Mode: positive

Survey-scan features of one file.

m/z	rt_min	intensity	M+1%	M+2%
453.840	1.62	4.2e1	-	-
129.033	1.62	3.8e1	-	-
297.948	1.62	3.7e1	-	-
317.985	1.62	2.9e1	-	-
627.988	1.62	2.3e1	-	-
145.046	1.62	4.8e1	-	-
285.931	1.62	2.6e1	-	-
443.994	1.62	2.3e1	-	-
132.043	1.63	2.7e1	-	-
169.973	1.64	8.6e1	-	-
449.843	1.64	2.9e1	-	-
451.842	1.64	2.6e1	-	-
229.964	1.65	6.4e1	-	-
386.838	1.65	3.6e1	-	-
327.964	1.65	3.2e1	-	-
149.024	1.65	3.1e1	-	-
225.969	1.65	2.8e1	-	-
183.961	1.66	4.1e1	-	-
382.840	1.66	3.9e1	-	-
452.842	1.67	5.4e1	-	-
258.979	1.67	4.8e1	-	-
447.835	1.67	2.7e1	-	-
252.968	1.67	8.4e1	-	-
182.960	1.67	7.1e1	-	-
450.846	1.67	4.5e1	-	-
454.841	1.67	4.5e1	-	-
171.968	1.67	4.4e1	-	-
231.972	1.68	7.7e1	-	-
297.077	1.68	7.3e1	-	-
223.969	1.68	3.5e1	-	-
383.837	1.68	3.4e1	-	-
451.841	1.68	3.0e1	-	-
140.949	1.68	2.6e1	-	-
117.016	1.68	2.5e1	-	-
224.969	1.69	7.9e1	-	-
255.991	1.69	7.0e1	-	-
233.966	1.69	4.8e1	-	-
217.957	1.69	4.3e1	-	-
384.842	1.69	3.1e1	-	-
261.052	1.70	4.3e1	-	-
161.967	1.70	3.1e1	-	-
376.885	1.70	2.4e1	-	-
146.953	1.73	2.4e1	-	-
298.076	1.73	2.7e1	-	-
378.844	1.74	2.6e1	-	-
341.808	1.74	2.5e1	-	-
102.126	1.74	2.3e1	-	-
147.938	1.75	6.2e1	-	-
177.052	1.75	4.3e1	-	-
380.834	1.75	3.9e1	-	-
149.022	1.75	2.6e1	-	-
377.840	1.75	2.5e1	-	-
236.947	1.75	2.3e1	-	-
270.091	1.76	9.0e1	-	-
140.951	1.76	4.6e1	-	-
124.037	1.77	4.3e1	-	-
116.951	1.77	4.1e1	-	-
144.961	1.77	2.3e1	-	-
270.096	1.78	6.3e1	-	-
149.931	1.78	4.1e1	-	-
201.972	1.78	2.7e1	-	-
378.834	1.78	2.7e1	-	-
128.952	1.78	5.7e1	-	-
103.961	1.78	2.9e1	-	-
381.839	1.79	3.3e1	-	-
258.981	1.79	2.6e1	-	-
385.841	1.80	3.0e1	-	-
220.957	1.80	2.8e1	-	-
100.958	1.80	2.8e1	-	-
138.979	1.82	6.0e1	-	-
136.074	1.83	5.8e1	-	-
213.973	1.83	9.3e1	-	-
292.977	1.83	4.6e1	-	-
281.044	1.83	4.3e1	-	-
165.053	1.84	8.5e1	-	-
173.983	1.84	7.5e1	-	-
307.070	1.84	3.6e1	-	-
219.970	1.84	3.1e1	-	-
226.983	1.84	2.8e1	-	-
199.936	1.85	3.6e1	-	-
189.952	1.85	3.4e1	-	-
149.934	1.86	4.2e1	-	-
166.073	1.86	3.7e1	-	-
318.058	1.88	5.3e1	-	-
241.151	1.88	3.8e1	-	-
182.965	1.89	7.1e1	-	-
147.936	1.89	5.4e1	-	-
201.978	1.90	2.8e1	-	-
140.949	1.91	5.1e1	-	-
384.839	1.91	3.9e1	-	-
382.836	1.92	4.7e1	-	-
388.841	1.92	2.3e1	-	-
381.835	1.93	3.4e1	-	-
268.097	1.94	4.9e1	-	-
188.974	1.94	2.8e1	-	-
425.015	1.95	5.0e1	-	-
265.979	1.95	4.6e1	-	-
372.112	1.95	4.2e1	-	-
505.984	1.96	6.9e1	-	-
192.048	1.96	6.6e1	-	-
